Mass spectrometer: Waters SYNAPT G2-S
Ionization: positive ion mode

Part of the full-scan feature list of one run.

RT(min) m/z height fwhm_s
13.40 182.190 3.2e3 282
13.45 428.374 1.4e4 596
13.45 557.413 1.2e4 257
13.45 402.358 1.2e4 596
13.45 707.499 9.0e3 26
13.45 569.432 4.7e3 40
13.45 529.371 4.0e3 257
13.45 778.046 3.8e3 76
13.45 251.047 3.8e3 390
13.50 733.522 1.2e4 84
13.50 755.535 1.0e4 127
13.50 535.400 8.3e3 271
13.50 814.074 7.0e3 35
13.50 964.713 6.0e3 29
13.50 1096.794 5.3e3 29
13.50 1008.740 5.3e3 26
13.50 920.686 5.2e3 29
13.50 1052.767 5.1e3 23
13.50 876.660 5.1e3 26
13.50 832.633 4.9e3 32
13.50 1140.820 4.7e3 23
13.50 1184.846 4.4e3 23
13.50 836.088 4.2e3 40
13.50 735.525 4.0e3 20
13.58 540.902 6.7e3 32
13.58 584.928 6.1e3 32
13.58 562.915 6.1e3 32
13.58 473.321 5.9e3 124
13.58 700.561 5.8e3 29
13.58 388.394 5.8e3 229
13.58 503.324 5.0e3 136
13.58 606.942 5.0e3 26
13.58 673.488 4.7e3 38
13.58 669.947 4.4e3 110
13.58 714.587 4.4e3 17
13.58 692.464 4.3e3 139
13.58 647.934 4.0e3 213
13.58 617.451 3.9e3 26
13.58 695.494 3.7e3 20
13.63 783.573 1.3e4 78
13.63 505.388 9.4e3 38
13.63 167.034 8.0e3 197
13.63 553.508 7.6e3 73
13.63 279.159 7.6e3 194
13.63 518.889 6.7e3 29
13.63 496.876 6.3e3 40
13.63 420.318 5.4e3 41
13.63 629.510 5.1e3 87
13.63 744.579 4.5e3 52
13.63 656.534 4.4e3 38
13.63 906.686 4.2e3 32
13.63 651.472 4.0e3 55
13.68 772.613 1.2e4 32
13.68 284.294 1.2e4 206
13.68 393.299 1.0e4 376
13.68 391.285 9.9e3 183
13.68 728.590 9.6e3 38
13.68 113.133 9.2e3 183
13.68 368.425 8.6e3 35
13.68 336.326 6.5e3 200
13.68 640.537 6.3e3 35
13.68 254.248 5.4e3 107
13.68 327.253 5.4e3 78
13.68 447.346 4.8e3 44
13.68 281.248 4.7e3 84
13.68 475.324 4.2e3 197
13.68 421.333 3.7e3 26
13.68 533.386 3.6e3 251
13.73 455.337 7.0e3 131
13.73 268.263 5.3e3 267
13.73 596.508 5.2e3 26
13.73 383.329 4.4e3 18
13.73 95.086 3.7e3 35
13.78 653.571 8.4e3 67
13.78 71.086 7.8e3 235
13.78 85.101 5.6e3 41
13.83 709.536 1.3e4 70
13.83 312.326 1.1e4 367
13.83 471.287 1.1e4 257
13.83 747.573 7.0e3 15
13.83 303.305 6.7e3 168
13.83 433.331 6.0e3 41
13.83 715.546 5.8e3 84
13.83 141.164 4.4e3 32
13.83 721.510 4.4e3 23
13.83 612.555 4.1e3 15
13.88 604.505 1.3e4 73
13.88 337.273 1.1e4 61
13.88 589.531 9.9e3 73
13.88 300.290 9.9e3 171
13.88 485.303 8.7e3 81
13.88 638.571 6.4e3 35
13.88 411.349 4.6e3 23
13.88 226.216 4.4e3 26
13.88 710.594 4.4e3 61
13.88 329.324 4.1e3 52
13.88 569.381 4.0e3 35
13.88 652.586 3.8e3 12
13.88 135.117 3.8e3 15
13.93 309.279 1.3e4 145
13.93 494.565 9.7e3 40
13.93 366.373 7.3e3 154
13.93 729.564 7.2e3 69
13.93 745.540 6.8e3 78
13.93 724.607 6.1e3 70
13.93 564.644 6.0e3 38
13.93 451.342 5.3e3 78
13.93 678.475 4.3e3 289
13.93 709.497 4.2e3 38
13.98 841.639 6.4e3 116
13.98 654.600 5.0e3 32
13.98 631.494 4.8e3 34
13.98 640.621 4.0e3 20
13.98 601.374 3.9e3 422
13.98 150.113 3.7e3 32
14.06 629.552 1.2e4 29
14.06 712.608 1.2e4 76
14.06 649.478 1.1e4 70
14.06 355.284 1.0e4 101
14.06 628.550 9.6e3 67
14.06 675.510 9.1e3 81
14.06 796.633 9.0e3 58
14.06 670.559 8.3e3 72
14.06 749.586 6.3e3 61
14.06 634.510 5.5e3 26
14.06 777.545 5.3e3 23
14.06 812.604 5.3e3 46
14.06 813.609 4.8e3 20
14.06 735.516 4.1e3 41
14.06 491.374 3.9e3 32
14.11 726.623 1.2e4 61
14.11 691.494 1.0e4 84
14.11 631.528 7.3e3 61
14.11 777.557 5.6e3 23
14.11 298.347 5.4e3 232
14.11 717.509 5.2e3 162
14.11 647.497 4.9e3 26
14.11 680.617 4.5e3 32
14.16 553.639 7.3e3 58
14.16 548.613 7.0e3 46
14.16 654.572 6.9e3 73
14.16 731.521 5.8e3 104
14.16 677.478 4.6e3 55
14.16 519.439 4.5e3 38
14.16 743.577 4.1e3 58
14.21 552.332 1.3e4 69
14.21 686.440 1.0e4 72
14.21 563.466 9.8e3 139
14.21 536.612 7.3e3 49
14.21 773.571 5.5e3 50
14.21 763.553 5.3e3 61
14.21 757.594 5.2e3 44
14.21 517.460 5.0e3 61
14.21 696.575 4.9e3 55
14.21 284.266 4.9e3 98
14.21 549.450 4.8e3 44
14.21 325.273 4.0e3 61
14.26 740.638 1.4e4 52
14.26 739.568 9.5e3 72
14.26 550.598 9.2e3 41
14.26 561.451 8.4e3 113
14.26 587.465 6.4e3 64
14.26 682.632 5.0e3 44
14.26 269.248 5.0e3 67
14.26 603.439 4.3e3 70
14.26 510.459 4.2e3 15
14.26 522.459 4.2e3 26
14.31 641.512 1.4e4 87
14.31 787.588 1.2e4 49
14.31 771.610 1.1e4 41
14.31 811.600 9.8e3 61
14.31 560.504 8.3e3 81
14.31 766.654 8.1e3 41
14.31 576.474 5.7e3 75
14.31 701.533 5.0e3 72
14.31 601.480 4.9e3 63
14.31 548.473 4.4e3 41
14.36 727.482 1.4e4 52
14.36 493.389 1.2e4 49
14.36 743.456 1.2e4 55
14.36 797.629 1.2e4 41
14.36 646.543 1.1e4 20
14.36 577.481 9.5e3 90
14.36 792.668 9.5e3 38
14.36 411.311 9.1e3 162
14.36 635.500 8.9e3 49
14.36 559.515 7.3e3 58
14.36 736.536 7.1e3 66
14.36 575.467 7.0e3 72
14.36 708.492 6.6e3 293
14.36 722.519 5.0e3 55
14.36 296.295 4.4e3 41
14.36 738.623 4.1e3 43
14.42 615.496 1.3e4 84
14.42 689.530 1.1e4 87
14.42 441.321 8.3e3 203
14.42 469.351 8.2e3 95
14.42 631.559 7.8e3 52
14.42 665.529 6.9e3 75
14.42 749.538 6.2e3 90
14.42 621.444 6.0e3 244
14.47 737.560 1.0e4 23
14.47 561.492 7.0e3 75
14.47 681.601 6.6e3 40
14.47 671.562 6.1e3 14
14.47 579.361 6.0e3 212
14.47 646.604 6.0e3 35
14.47 777.564 6.0e3 29
14.47 397.295 6.0e3 104
14.47 426.329 5.9e3 87
14.47 763.604 3.8e3 23
14.54 439.341 1.1e4 116
14.54 483.368 1.0e4 110
14.54 283.282 8.9e3 200
14.54 633.541 7.9e3 43
14.54 538.524 7.8e3 78
14.54 642.516 7.6e3 90
14.54 602.523 7.2e3 78
14.59 603.497 9.9e3 99
14.59 737.565 8.5e3 46
14.59 777.620 5.6e3 32
14.59 793.594 4.8e3 26
14.65 775.591 1.0e4 58
14.65 327.289 8.4e3 87
14.65 759.609 7.8e3 52
14.65 593.551 6.4e3 43
14.65 569.434 4.4e3 49
14.65 340.761 4.2e3 50
14.70 409.332 9.1e3 38
14.70 876.800 8.7e3 26
14.70 481.391 5.9e3 49
14.75 708.613 6.6e3 32
14.75 668.653 6.6e3 23
14.75 713.567 5.9e3 29
14.75 601.374 4.6e3 78
14.75 805.603 4.5e3 32
14.75 563.537 4.1e3 38
14.75 250.178 3.8e3 40
14.80 773.624 1.3e4 41
14.80 768.671 1.0e4 35
14.80 902.816 8.1e3 23
14.80 596.597 6.9e3 66
14.80 495.404 6.3e3 44
14.80 688.617 6.1e3 12
14.80 648.627 5.9e3 12
14.85 273.258 1.0e4 84
14.85 815.616 7.0e3 52
14.85 799.640 6.0e3 32
14.85 691.528 4.9e3 12
14.85 601.552 4.4e3 29
14.85 599.535 4.4e3 21
14.85 645.400 4.1e3 26
14.85 475.323 3.9e3 20
14.90 663.530 9.4e3 23
14.90 754.655 6.4e3 35
14.90 411.396 5.9e3 110
14.90 397.331 4.9e3 29
14.90 701.566 4.7e3 29
14.90 551.539 4.6e3 52
14.90 603.570 4.5e3 32
14.95 577.554 5.9e3 49
14.95 511.399 5.8e3 40
14.95 623.385 4.9e3 411
14.95 813.653 4.8e3 41
14.95 675.554 4.7e3 29
14.95 202.181 4.1e3 38
15.03 633.580 5.2e3 29
15.03 829.634 5.0e3 38
15.03 135.117 3.9e3 32
15.03 871.706 3.8e3 14
15.08 479.482 1.4e4 40
15.08 653.407 6.2e3 637
15.08 855.651 5.9e3 29
15.08 699.593 5.7e3 18
15.08 591.569 5.0e3 41
15.08 549.452 4.7e3 26
15.08 214.090 4.2e3 55
15.13 731.561 1.4e4 29
15.13 710.629 1.2e4 29
15.13 437.363 6.6e3 21
15.13 814.676 6.3e3 32
15.13 621.582 5.8e3 21
15.13 839.675 5.4e3 23
15.13 697.433 5.3e3 426
15.13 579.570 4.5e3 35
15.13 917.714 4.1e3 17
15.18 741.600 1.4e4 26
15.18 736.645 1.3e4 26
15.18 835.606 6.1e3 21
15.18 827.669 5.6e3 37
15.18 627.568 4.9e3 32
15.23 956.864 9.0e3 15
15.23 857.668 8.4e3 55
15.23 801.655 8.2e3 49
15.23 721.478 8.1e3 29
15.23 843.649 6.4e3 40
15.23 869.665 5.5e3 47
15.23 349.183 4.5e3 119
15.23 853.687 4.4e3 24
15.23 84.960 3.9e3 26
15.28 745.577 1.4e4 23
15.28 783.588 1.2e4 26
15.28 762.660 1.0e4 26
15.28 724.644 1.0e4 26
15.28 841.680 8.4e3 61
15.28 703.581 6.9e3 26
15.28 768.615 6.4e3 20
15.28 719.558 5.7e3 23
15.28 557.529 5.1e3 20
15.28 698.629 5.1e3 23
15.28 425.367 4.3e3 12
15.33 493.497 1.4e4 35
15.33 519.513 8.6e3 29
15.33 354.082 7.8e3 468
15.33 871.681 7.2e3 41
15.33 937.726 5.7e3 29
15.33 605.585 5.5e3 35
15.33 845.698 4.7e3 21
15.38 635.597 1.2e4 26
15.38 829.689 9.0e3 47
15.38 828.690 8.5e3 38
15.38 849.627 8.4e3 23
15.38 883.683 7.9e3 32
15.38 867.699 7.2e3 32
15.38 855.700 7.1e3 47
15.38 733.523 6.8e3 142
15.38 787.637 6.6e3 44
15.38 803.626 6.5e3 43
15.38 833.652 6.1e3 41
15.38 782.692 6.0e3 14
15.38 816.682 5.6e3 32
15.38 893.720 5.3e3 20
15.38 909.695 5.3e3 20
15.38 855.741 4.9e3 23
15.38 819.646 4.5e3 26
15.38 653.907 4.1e3 53
15.38 137.096 4.0e3 23
15.43 885.696 8.9e3 32
15.43 859.682 8.7e3 64
15.43 935.708 4.6e3 29
15.51 661.613 9.0e3 23
15.51 701.604 6.5e3 20
15.51 158.154 6.4e3 449
15.51 897.697 5.9e3 17
15.56 843.701 1.4e4 46
15.56 465.393 1.3e4 41
15.56 863.640 1.2e4 20
15.56 869.714 9.2e3 55
15.56 618.516 9.2e3 32
15.56 660.665 8.0e3 20
15.56 802.690 7.8e3 20
15.56 796.708 7.3e3 32
15.56 565.484 7.0e3 73
15.56 1051.837 6.8e3 12
15.56 830.694 6.5e3 35
15.56 689.602 5.8e3 15
15.56 788.676 5.4e3 23
15.56 929.671 4.8e3 26
15.56 589.524 4.3e3 26
15.56 533.387 4.0e3 55
15.61 453.394 1.2e4 44
15.61 255.232 1.1e4 347
15.61 491.409 1.1e4 38
15.61 227.200 7.6e3 370
15.61 579.500 5.4e3 29
15.61 939.740 4.9e3 12
15.66 559.544 1.3e4 26
15.66 675.629 1.0e4 21
15.66 724.718 7.7e3 15
15.66 715.618 6.2e3 12
15.66 883.732 5.0e3 23
15.66 923.761 4.8e3 26
15.66 397.295 4.4e3 26
15.71 585.560 9.8e3 20
15.71 367.334 9.5e3 347
15.71 911.710 6.9e3 32
15.71 887.709 6.7e3 46
15.71 897.743 6.4e3 35
15.71 551.468 5.5e3 53
15.71 921.745 5.3e3 29
15.76 877.658 1.2e4 26
15.76 815.668 9.1e3 58
15.76 810.722 9.0e3 21
15.76 861.681 8.7e3 52
15.76 439.414 7.5e3 35
15.76 537.453 5.2e3 50
15.76 552.332 4.4e3 32
15.81 899.711 1.4e4 20
15.81 503.107 1.4e4 166
15.81 831.650 1.3e4 61
15.81 545.456 1.3e4 41
15.81 505.425 1.1e4 37
15.81 703.621 1.0e4 12
15.81 993.766 9.3e3 26
15.81 847.672 9.2e3 29
15.81 425.399 9.1e3 34
15.81 937.813 7.6e3 14
15.86 1079.868 1.1e4 20
15.86 845.665 8.0e3 64
15.86 431.087 7.7e3 76
